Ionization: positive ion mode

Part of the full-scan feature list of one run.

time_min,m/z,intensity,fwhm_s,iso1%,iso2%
16.53,324.326,2.4e2,4,29,-
16.61,101.071,1.4e2,72,-,-
16.65,413.261,1.6e3,3,-,-
16.65,391.282,6.0e2,3,31,-
16.65,414.269,5.5e2,3,-,-
16.65,803.545,4.4e2,3,56,20
16.65,149.023,1.9e2,3,-,-
16.68,393.296,3.6e2,3,25,-
16.78,536.166,1.1e2,6,-,-
16.96,957.557,3.6e2,4,59,-
16.98,675.672,5.8e3,4,55,15
16.99,338.876,2.2e3,4,-,-
16.99,339.273,1.8e3,2,32,-
16.99,340.381,1.5e3,3,-,-
16.99,338.772,1.4e3,3,-,-
16.99,321.309,1.1e3,2,-,-
16.99,339.007,6.4e2,3,56,-
16.99,322.318,3.4e2,4,19,-
16.99,697.656,3.0e2,4,47,19
16.99,360.325,2.5e2,5,-,-
16.99,613.487,1.8e2,5,-,-
16.99,374.305,1.4e2,4,-,-
16.99,1274.915,1.2e2,4,-,-
16.99,254.249,9.2e1,3,-,-
17.00,340.025,1.4e3,4,8,-
17.00,339.878,1.1e3,2,-,-
17.00,340.778,1.0e3,4,-,-
17.00,339.651,9.5e2,3,-,-
17.00,406.325,7.5e2,4,25,9
17.00,341.297,6.6e2,3,-,-
17.00,341.159,5.6e2,3,-,-
17.00,340.924,5.5e2,3,-,-
17.00,339.798,3.5e2,4,-,-
17.00,340.532,3.1e2,4,-,-
17.00,678.680,2.4e2,5,-,-
17.00,228.196,2.1e2,5,-,-
17.00,341.533,2.0e2,3,-,-
17.00,341.670,1.8e2,3,-,-
17.00,303.305,1.6e2,4,-,-
17.00,340.663,1.4e2,4,-,-
17.00,1275.934,9.7e1,4,-,-
17.01,959.570,2.6e3,7,54,19
17.01,340.169,5.7e2,4,-,-
17.01,954.615,4.1e2,7,61,26
17.01,266.173,2.1e2,5,-,-
17.01,649.659,1.2e2,4,61,-
17.02,312.326,5.3e2,4,24,-
17.02,250.177,4.6e2,6,-,-
17.05,893.487,1.9e2,9,51,21
17.05,1027.558,1.4e2,10,70,31
17.05,934.516,1.4e2,7,-,-
17.06,933.519,2.7e2,9,49,-
17.07,853.457,1.5e2,8,54,15
17.09,441.297,3.2e2,16,29,-
17.10,419.315,1.9e2,14,-,-
17.10,648.636,9.3e1,7,-,-
17.11,685.435,4.8e2,6,50,16
17.11,763.516,2.2e2,6,-,-
17.12,750.521,9.2e2,5,49,15
17.12,764.538,5.0e2,5,43,14
17.12,708.511,3.3e2,5,53,14
17.12,663.454,1.9e2,6,53,-
17.12,742.498,1.3e2,6,54,-
17.12,694.499,1.1e2,5,63,-
17.12,580.579,9.2e1,7,-,-
17.14,648.642,1.0e2,6,-,-
17.16,662.651,9.5e1,12,-,-
17.17,604.577,9.4e1,12,-,-
17.17,610.621,9.2e1,18,41,-
17.17,620.607,1.2e2,20,56,-
17.17,442.303,9.8e1,10,-,-
17.19,634.623,1.2e2,31,-,-
17.21,660.636,9.8e1,29,65,-
17.21,421.330,9.5e1,11,-,-
17.22,596.609,9.1e1,15,-,-
17.22,582.590,9.0e1,23,-,-
17.23,594.592,1.1e2,32,-,-
17.23,564.547,1.0e2,45,-,-
17.23,632.609,1.0e2,29,-,-
17.23,636.637,1.2e2,24,-,-
17.24,624.635,9.3e1,14,-,-
17.25,566.560,1.0e2,4,-,-
17.28,566.565,9.6e1,14,-,-
17.31,610.612,1.1e2,5,-,-
17.32,621.434,4.8e2,16,42,-
17.32,578.561,9.8e1,33,-,-
17.34,664.666,1.0e2,10,-,-
17.34,662.655,9.6e1,8,-,-
17.35,650.648,1.1e2,25,-,-
17.35,604.576,1.0e2,33,-,-
17.35,338.346,9.4e1,6,-,-
17.37,618.593,9.2e1,12,-,-
17.38,580.578,9.9e1,37,-,-
17.38,590.560,9.1e1,15,-,-
17.39,620.608,1.1e2,25,-,-
17.39,646.625,9.6e1,18,-,-
17.40,592.578,1.0e2,41,-,-
17.44,797.512,8.3e3,3,44,14
17.44,771.465,9.9e2,3,47,15
17.44,792.562,8.0e2,3,-,-
